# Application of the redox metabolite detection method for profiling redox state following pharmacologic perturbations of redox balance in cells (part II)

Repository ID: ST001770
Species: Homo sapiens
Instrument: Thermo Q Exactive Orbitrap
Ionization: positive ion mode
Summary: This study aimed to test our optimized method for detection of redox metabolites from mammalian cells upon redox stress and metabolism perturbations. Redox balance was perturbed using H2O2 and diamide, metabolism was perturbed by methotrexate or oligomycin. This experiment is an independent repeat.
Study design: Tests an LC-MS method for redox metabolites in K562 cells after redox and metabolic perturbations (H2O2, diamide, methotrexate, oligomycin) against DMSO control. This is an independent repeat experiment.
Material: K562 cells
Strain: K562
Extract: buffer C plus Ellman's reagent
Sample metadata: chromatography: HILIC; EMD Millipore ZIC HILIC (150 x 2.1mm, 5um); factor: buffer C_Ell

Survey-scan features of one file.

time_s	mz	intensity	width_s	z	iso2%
41	337.295	5.6e4	20	-	-
44	492.453	5.1e4	77	-	-
44	760.581	5.1e4	24	-	-
46	107.967	5.7e4	36	-	-
47	74.103	7.3e4	47	-	-
49	184.001	4.8e4	29	-	-
50	210.181	1.9e5	25	-	-
52	214.983	1.3e5	64	-	-
52	151.975	5.7e4	55	-	-
53	247.884	4.8e4	14	-	-
58	98.984	4.6e4	47	-	-
59	162.907	1.1e5	48	-	-
67	184.889	1.8e5	48	-	-
67	212.106	5.4e4	44	-	-
67	336.325	5.2e4	75	-	-
70	224.881	8.6e4	37	-	-
72	74.094	2.3e5	11	-	-
74	75.103	7.5e4	39	-	-
74	115.095	5.3e4	13	-	-
81	74.089	6.0e4	11	-	-
81	360.310	5.1e4	20	-	-
85	74.094	2.8e5	15	-	-
87	234.917	1.4e5	28	-	-
87	168.946	7.4e4	28	-	-
87	274.910	6.2e4	28	-	-
87	250.891	5.9e4	28	-	-
87	240.855	5.3e4	13	-	-
87	211.169	4.7e4	15	-	-
89	194.140	5.3e4	82	-	-
89	141.091	4.9e4	11	-	-
89	121.039	4.8e4	22	-	-
89	172.181	4.8e4	9	-	-
91	237.196	6.2e5	51	-	-
91	74.099	2.8e5	7	-	-
96	774.537	8.0e5	9	-	-
96	904.588	7.1e5	9	-	-
96	775.543	6.4e5	9	-	-
96	74.098	3.1e5	15	-	-
98	625.517	6.2e5	9	-	-
98	538.518	5.4e5	17	-	-
100	279.158	9.5e5	13	-	-
100	770.564	9.3e5	13	1	-
100	786.673	9.3e5	9	-	-
100	760.219	9.2e5	9	-	-
100	858.595	8.1e5	9	-	-
100	89.842	8.1e5	13	-	-
100	882.596	7.8e5	13	-	-
100	796.580	7.5e5	11	1	-
100	86.951	7.3e5	13	-	-
100	84.506	6.9e5	6	-	-
100	89.618	5.9e5	11	-	-
100	820.580	5.7e5	13	-	-
100	89.840	5.5e5	13	-	-
100	89.616	5.5e5	9	-	-
100	700.569	5.0e5	11	-	-
100	749.616	5.0e5	19	-	-
100	92.732	4.7e5	11	-	-
100	89.953	3.8e5	15	-	-
100	89.728	3.8e5	13	-	-
100	89.729	3.6e5	9	-	-
100	79.838	3.6e5	9	-	-
100	82.730	3.5e5	23	-	-
100	761.141	3.2e5	9	-	-
100	92.843	2.4e5	11	-	-
100	82.727	1.7e5	9	-	-
102	84.730	9.3e5	19	-	-
102	82.955	7.2e5	15	-	-
102	87.175	6.8e5	15	-	-
102	87.623	6.8e5	21	-	-
102	700.525	5.4e5	21	-	-
102	326.304	5.2e5	17	-	-
102	87.621	5.1e5	17	-	-
102	78.615	5.1e5	17	-	-
102	190.145	4.9e5	19	-	-
102	81.617	4.9e5	15	-	-
102	86.950	4.9e5	13	-	-
102	87.174	4.8e5	17	-	-
102	401.340	4.7e5	15	-	-
102	728.520	4.4e5	13	-	-
102	822.596	4.3e5	11	-	-
102	78.614	4.0e5	15	-	-
102	78.279	3.9e5	13	-	-
102	92.507	3.8e5	11	-	-
102	87.286	3.7e5	11	-	-
102	92.509	3.7e5	11	-	-
102	86.726	3.6e5	9	-	-
102	83.066	3.4e5	17	-	-
102	816.589	3.4e5	9	-	-
102	87.735	3.3e5	17	-	-
102	81.169	3.3e5	9	-	-
102	87.733	3.3e5	11	-	-
102	79.840	3.3e5	17	-	-
102	78.285	3.3e5	21	-	-
102	89.952	3.3e5	17	-	-
102	83.067	3.2e5	17	-	-
102	90.066	3.2e5	11	-	-
102	82.950	3.2e5	9	-	-
102	82.951	3.2e5	19	-	-
102	86.727	3.1e5	9	-	-
102	81.616	3.1e5	17	-	-
